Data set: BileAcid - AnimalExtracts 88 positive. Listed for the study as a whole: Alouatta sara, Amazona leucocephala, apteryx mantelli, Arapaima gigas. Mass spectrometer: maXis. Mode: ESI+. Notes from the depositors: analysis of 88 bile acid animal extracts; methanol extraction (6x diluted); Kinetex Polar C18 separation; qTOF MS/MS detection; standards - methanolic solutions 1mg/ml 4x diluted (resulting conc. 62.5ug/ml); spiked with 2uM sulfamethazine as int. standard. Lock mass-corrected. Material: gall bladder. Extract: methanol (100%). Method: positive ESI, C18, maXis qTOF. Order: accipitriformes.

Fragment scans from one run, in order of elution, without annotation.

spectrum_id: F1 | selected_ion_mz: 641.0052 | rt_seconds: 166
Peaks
(249.099 88) | (305.110 77) | (337.136 82)
(477.993 90) | (560.161 81) | (582.013 98)
(602.023 999) | (603.032 113) | (637.970 131)
(640.999 88)

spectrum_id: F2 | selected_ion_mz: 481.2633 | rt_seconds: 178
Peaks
(104.109 26) | (109.102 26) | (221.084 23)
(314.091 28) | (434.138 22) | (481.263 999)

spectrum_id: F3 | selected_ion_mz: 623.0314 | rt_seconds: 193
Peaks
(269.936 44) | (289.942 68) | (290.929 44)
(331.954 112) | (333.951 45) | (351.962 71)
(353.955 45) | (393.971 198) | (395.965 46)
(413.977 131) | (415.973 140) | (455.988 196)
(457.983 54) | (475.994 233) | (477.989 377)
(478.989 47) | (540.006 999) | (541.010 107)
(558.018 338) | (623.032 945)

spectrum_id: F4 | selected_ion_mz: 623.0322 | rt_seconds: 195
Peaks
(289.944 57) | (291.939 53) | (331.954 123)
(351.961 80) | (353.955 43) | (373.965 43)
(393.970 200) | (395.969 45) | (413.978 141)
(415.973 123) | (455.987 196) | (457.985 58)
(475.995 205) | (477.989 361) | (478.988 46)
(540.006 996) | (541.009 108) | (558.016 328)
(623.032 999)

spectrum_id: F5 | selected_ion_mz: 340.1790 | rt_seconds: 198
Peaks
(130.088 643) | (177.115 711) | (241.058 759)
(340.181 999)

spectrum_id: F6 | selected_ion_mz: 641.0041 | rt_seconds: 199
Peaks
(387.986 99) | (530.646 103) | (602.021 999)
(603.023 219) | (622.038 113) | (641.012 100)

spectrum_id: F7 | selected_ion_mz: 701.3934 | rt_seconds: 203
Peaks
(202.086 24) | (293.091 27) | (356.952 23)
(471.025 24) | (534.220 36) | (534.583 25)
(574.281 24) | (644.015 220) | (698.447 23)
(699.385 37) | (701.395 999)

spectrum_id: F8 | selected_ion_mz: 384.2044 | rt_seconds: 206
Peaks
(133.080 201) | (184.084 294) | (265.098 277)
(267.954 195) | (305.102 218) | (310.153 221)
(367.128 233) | (382.186 204) | (384.203 999)

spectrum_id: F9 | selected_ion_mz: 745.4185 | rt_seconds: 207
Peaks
(181.040 53) | (624.180 59) | (644.013 150)
(706.000 67) | (743.398 78) | (745.420 999)

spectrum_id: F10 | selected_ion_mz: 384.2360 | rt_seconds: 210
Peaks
(117.089 60) | (118.045 48) | (129.108 51)
(156.140 109) | (178.121 240) | (183.150 272)
(184.151 89) | (205.133 999) | (218.130 48)
(253.081 51) | (360.255 50)

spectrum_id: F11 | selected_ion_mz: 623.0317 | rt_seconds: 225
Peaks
(289.943 55) | (331.953 101) | (351.960 79)
(353.955 44) | (393.970 203) | (395.966 47)
(413.976 124) | (415.973 125) | (455.987 159)
(457.983 65) | (475.994 199) | (477.989 379)
(478.991 43) | (540.006 987) | (541.008 111)
(558.017 320) | (559.022 49) | (623.032 999)

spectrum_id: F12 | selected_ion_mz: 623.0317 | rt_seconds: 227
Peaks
(289.944 68) | (331.952 96) | (351.960 74)
(353.954 43) | (393.971 188) | (413.976 141)
(415.972 129) | (455.988 186) | (457.986 66)
(475.993 220) | (477.989 371) | (478.987 47)
(540.006 966) | (541.009 110) | (558.018 316)
(559.018 48) | (623.032 999)

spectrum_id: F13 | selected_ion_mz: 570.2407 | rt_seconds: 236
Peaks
(148.008 19) | (184.077 27) | (200.077 17)
(237.171 19) | (319.182 16) | (332.111 15)
(363.975 16) | (409.339 18) | (460.255 25)
(491.343 17) | (500.244 15) | (516.193 26)
(518.243 17) | (524.209 15) | (532.177 81)
(533.184 37) | (537.257 21) | (542.243 16)
(550.192 81) | (550.245 28) | (551.191 28)
(551.364 16) | (552.231 178) | (552.742 18)
(553.235 108) | (554.229 22) | (558.229 15)
(567.221 26) | (568.196 41) | (570.242 999)

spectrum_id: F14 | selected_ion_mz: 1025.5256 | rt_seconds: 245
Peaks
(126.021 44) | (149.134 40) | (161.138 67)
(208.063 44) | (302.142 48) | (321.255 53)
(339.267 101) | (356.187 41) | (382.211 43)
(464.282 999) | (465.288 322) | (466.278 94)

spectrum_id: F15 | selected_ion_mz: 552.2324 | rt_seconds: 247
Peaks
(107.086 39) | (109.103 33) | (126.029 32)
(148.004 186) | (151.075 42) | (184.073 32)
(197.134 54) | (199.149 34) | (214.165 62)
(270.188 38) | (279.211 32) | (281.234 62)
(319.238 38) | (337.248 74) | (379.298 38)
(395.254 36) | (413.256 40) | (427.221 36)
(462.269 39) | (484.253 58) | (485.266 36)
(496.232 55) | (498.234 98) | (500.214 63)
(516.191 104) | (517.174 34) | (518.232 180)
(519.220 51) | (534.193 42) | (534.292 41)
(535.191 37) | (536.235 452) | (537.235 59)
(538.236 38) | (538.282 33) | (552.232 999)

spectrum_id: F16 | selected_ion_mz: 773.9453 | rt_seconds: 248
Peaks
(337.253 141) | (462.266 999) | (463.270 292)
(464.268 79) | (480.277 427) | (481.280 131)
(498.288 280) | (499.292 87) | (516.298 107)

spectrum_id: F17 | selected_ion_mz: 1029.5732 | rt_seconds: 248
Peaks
(337.252 105) | (462.267 999) | (463.271 251)
(464.269 51) | (480.277 518) | (481.281 127)
(498.288 366) | (499.291 87) | (516.298 134)

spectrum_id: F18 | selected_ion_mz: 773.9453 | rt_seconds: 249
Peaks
(337.252 140) | (462.267 999) | (463.271 281)
(464.268 81) | (480.277 453) | (481.281 137)
(498.288 289) | (499.291 86) | (516.299 101)

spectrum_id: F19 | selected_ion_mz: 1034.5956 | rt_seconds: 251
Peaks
(337.252 122) | (462.266 999) | (463.270 332)
(464.268 90) | (480.277 504) | (481.281 161)
(482.279 48) | (498.287 337) | (499.291 114)
(516.298 130) | (517.301 42) | (1031.589 60)
(1032.593 41)

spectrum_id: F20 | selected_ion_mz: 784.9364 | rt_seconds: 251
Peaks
(337.252 135) | (413.267 60) | (462.267 755)
(463.269 238) | (464.271 81) | (480.277 345)
(481.281 118) | (498.290 190) | (499.292 43)
(502.258 87) | (516.300 75) | (520.268 228)
(521.271 64) | (538.280 999) | (539.284 264)
(540.285 96)

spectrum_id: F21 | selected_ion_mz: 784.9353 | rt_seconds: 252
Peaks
(337.254 151) | (338.251 41) | (413.265 72)
(462.266 914) | (463.272 223) | (464.268 67)
(480.278 409) | (481.283 110) | (484.249 41)
(498.289 197) | (499.289 60) | (502.260 89)
(516.297 78) | (520.269 165) | (521.272 67)
(538.280 999) | (539.283 284) | (540.279 85)

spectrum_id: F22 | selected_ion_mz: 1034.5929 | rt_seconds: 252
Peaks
(337.252 137) | (462.267 999) | (463.270 322)
(464.268 97) | (480.277 454) | (481.281 156)
(482.277 52) | (498.288 295) | (499.291 108)
(516.299 157) | (517.302 45)

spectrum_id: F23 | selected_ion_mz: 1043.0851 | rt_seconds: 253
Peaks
(462.267 691) | (463.267 207) | (464.265 107)
(480.276 597) | (481.285 127) | (482.278 93)
(498.287 666) | (499.289 199) | (512.279 45)
(516.300 554) | (517.303 118) | (518.306 90)
(520.271 69) | (530.273 51) | (538.282 999)
(539.283 306) | (540.286 145) | (1013.592 40)
(1031.594 421) | (1032.602 232) | (1033.583 93)

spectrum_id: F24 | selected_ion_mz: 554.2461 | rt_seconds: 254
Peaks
(123.054 59) | (124.040 20) | (124.062 18)
(147.117 22) | (148.000 14) | (154.063 13)
(159.118 48) | (184.074 41) | (185.003 13)
(185.077 14) | (187.144 13) | (189.130 15)
(201.167 18) | (204.090 16) | (215.187 13)
(227.149 13) | (239.176 15) | (253.193 14)
(266.109 15) | (269.188 22) | (351.233 18)
(475.299 14) | (484.249 46) | (485.235 13)
(500.212 56) | (502.244 17) | (509.223 14)
(518.221 71) | (519.216 34) | (520.265 38)
(534.190 18) | (536.230 126) | (537.237 69)
(538.232 19) | (538.279 15) | (554.245 999)

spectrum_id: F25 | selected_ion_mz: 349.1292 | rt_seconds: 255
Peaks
(106.068 69) | (116.050 118) | (143.061 999)
(144.061 82) | (171.055 151) | (189.066 596)
(190.070 100) | (199.047 103) | (216.077 60)
(217.061 840) | (218.066 113) | (304.108 830)
(305.115 109)

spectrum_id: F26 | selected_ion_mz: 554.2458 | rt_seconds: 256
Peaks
(124.057 45) | (125.097 50) | (126.020 57)
(139.078 47) | (172.988 43) | (184.075 90)
(213.129 45) | (215.186 45) | (225.165 62)
(227.175 109) | (237.171 61) | (249.121 47)
(251.174 48) | (253.187 94) | (255.122 49)
(269.187 84) | (279.086 47) | (335.236 61)
(377.278 51) | (381.204 48) | (437.313 56)
(457.327 52) | (473.321 56) | (476.302 54)
(518.130 52) | (518.217 75) | (520.303 54)
(528.262 45) | (529.220 92) | (534.200 60)
(536.239 113) | (552.304 65) | (554.243 999)

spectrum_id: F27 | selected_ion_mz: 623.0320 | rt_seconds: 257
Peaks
(125.991 40) | (287.946 48) | (289.944 64)
(331.953 106) | (333.950 42) | (351.961 81)
(373.966 48) | (393.971 210) | (395.964 42)
(413.977 137) | (415.972 138) | (455.987 217)
(457.984 69) | (475.994 216) | (477.989 363)
(478.988 52) | (540.006 999) | (541.009 109)
(558.017 340) | (559.019 43) | (623.032 857)

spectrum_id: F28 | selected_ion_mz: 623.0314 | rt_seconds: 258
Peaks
(289.943 65) | (290.927 42) | (291.939 41)
(331.953 104) | (333.950 43) | (351.959 70)
(353.956 46) | (373.964 43) | (393.971 217)
(395.968 45) | (413.977 136) | (415.973 124)
(455.988 191) | (457.982 62) | (475.993 224)
(477.989 368) | (478.987 44) | (540.006 999)
(541.007 108) | (558.017 363) | (623.032 923)

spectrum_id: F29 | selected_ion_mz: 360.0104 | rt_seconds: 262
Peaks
(107.089 55) | (113.022 67) | (129.071 57)
(157.100 73) | (229.094 219) | (240.089 55)
(241.097 729) | (242.102 91) | (255.111 353)
(256.117 74) | (269.128 54) | (283.107 999)
(284.115 158) | (315.173 65) | (334.910 57)
(344.120 54)

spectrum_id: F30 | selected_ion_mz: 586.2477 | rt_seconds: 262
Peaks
(148.005 897) | (149.006 59) | (150.006 61)
(488.279 999) | (489.279 286) | (490.289 90)
(551.223 45) | (558.014 62)

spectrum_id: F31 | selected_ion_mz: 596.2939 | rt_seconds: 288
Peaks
(97.098 8) | (147.997 15) | (157.104 7)
(217.136 7) | (462.261 8) | (500.238 10)
(526.292 8) | (534.223 8) | (542.267 14)
(544.298 8) | (560.285 24) | (561.278 8)
(562.291 8) | (562.330 9) | (575.594 7)
(576.246 20) | (578.283 119) | (579.278 37)
(580.279 14) | (581.272 7) | (594.278 54)
(596.292 999)

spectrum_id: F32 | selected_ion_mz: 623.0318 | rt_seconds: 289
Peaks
(287.948 47) | (289.944 73) | (290.928 42)
(329.957 54) | (331.954 123) | (333.947 45)
(351.960 89) | (353.955 46) | (393.971 210)
(395.968 40) | (413.976 131) | (415.973 139)
(455.986 204) | (457.982 73) | (475.994 215)
(477.989 402) | (478.984 48) | (540.006 913)
(541.008 117) | (558.016 343) | (559.018 46)
(623.032 999)

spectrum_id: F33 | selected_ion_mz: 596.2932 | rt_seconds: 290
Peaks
(132.080 89) | (178.089 81) | (184.076 85)
(186.140 54) | (209.080 61) | (217.061 57)
(219.127 55) | (240.973 58) | (251.187 53)
(289.187 58) | (317.105 53) | (348.150 52)
(353.259 60) | (393.081 50) | (457.197 50)
(464.280 53) | (514.395 58) | (539.193 69)
(571.254 84) | (573.277 55) | (576.275 55)
(578.287 169) | (579.291 78) | (580.300 50)
(594.286 410) | (596.294 999)

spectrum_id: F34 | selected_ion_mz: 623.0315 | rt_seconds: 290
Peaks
(269.938 43) | (287.950 45) | (289.944 73)
(291.939 45) | (329.957 43) | (331.953 120)
(351.960 86) | (353.955 49) | (373.962 42)
(393.970 217) | (395.968 44) | (413.977 158)
(415.973 132) | (455.987 200) | (457.982 69)
(475.994 243) | (477.989 405) | (478.989 43)
(540.006 994) | (541.007 124) | (558.017 356)
(623.032 999)

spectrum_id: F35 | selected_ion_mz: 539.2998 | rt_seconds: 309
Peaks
(107.090 63) | (118.088 55) | (124.090 68)
(132.101 63) | (145.103 96) | (157.096 63)
(173.100 56) | (175.149 58) | (184.073 371)
(212.110 56) | (213.170 94) | (219.139 82)
(291.079 60) | (297.175 57) | (381.321 76)
(385.342 60) | (421.177 63) | (439.311 119)
(440.319 66) | (441.333 999) | (442.339 205)
(449.189 56) | (457.325 142) | (459.345 300)
(460.342 122) | (468.346 82) | (506.322 73)
(520.204 80)

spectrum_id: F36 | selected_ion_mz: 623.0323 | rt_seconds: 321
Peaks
(287.947 41) | (289.943 54) | (290.927 43)
(291.941 41) | (331.954 98) | (333.950 42)
(351.959 86) | (393.970 222) | (395.965 41)
(413.976 134) | (415.972 114) | (455.988 178)
(457.984 67) | (475.993 244) | (477.989 402)
(478.989 49) | (540.006 999) | (541.007 114)
(558.017 368) | (559.020 45) | (623.032 930)

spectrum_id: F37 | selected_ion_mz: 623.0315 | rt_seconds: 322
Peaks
(269.937 44) | (287.949 58) | (289.946 71)
(290.928 48) | (311.948 41) | (329.956 43)
(331.953 96) | (333.948 42) | (351.958 91)
(353.957 42) | (393.971 210) | (413.978 125)
(415.972 120) | (455.987 216) | (457.983 80)
(475.994 196) | (477.989 392) | (540.006 999)
(541.009 124) | (558.016 267) | (623.032 916)

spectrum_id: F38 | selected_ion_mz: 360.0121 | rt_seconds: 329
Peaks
(107.087 999) | (116.965 416) | (149.128 505)
(172.021 404) | (196.139 719) | (212.044 434)
(216.096 416) | (229.024 434) | (257.224 470)
(357.284 874) | (358.373 630)

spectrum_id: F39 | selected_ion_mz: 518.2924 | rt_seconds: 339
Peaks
(111.046 54) | (126.020 50) | (130.975 125)
(148.004 999) | (184.071 69) | (187.085 61)
(198.120 56) | (214.083 50) | (227.143 70)
(364.145 59) | (375.267 50) | (425.191 55)
(466.716 54) | (486.268 207) | (487.268 123)
(503.324 50)

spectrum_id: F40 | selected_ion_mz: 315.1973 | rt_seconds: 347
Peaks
(117.077 59) | (147.080 150) | (148.085 54)
(157.064 91) | (163.152 57) | (171.081 77)
(172.083 53) | (173.093 75) | (187.112 999)
(188.115 171) | (197.139 64) | (199.111 309)
(209.127 55) | (213.130 140) | (214.133 71)
(227.139 81) | (259.156 50) | (269.195 132)
(271.131 54) | (289.102 54) | (297.253 68)
(315.196 82)
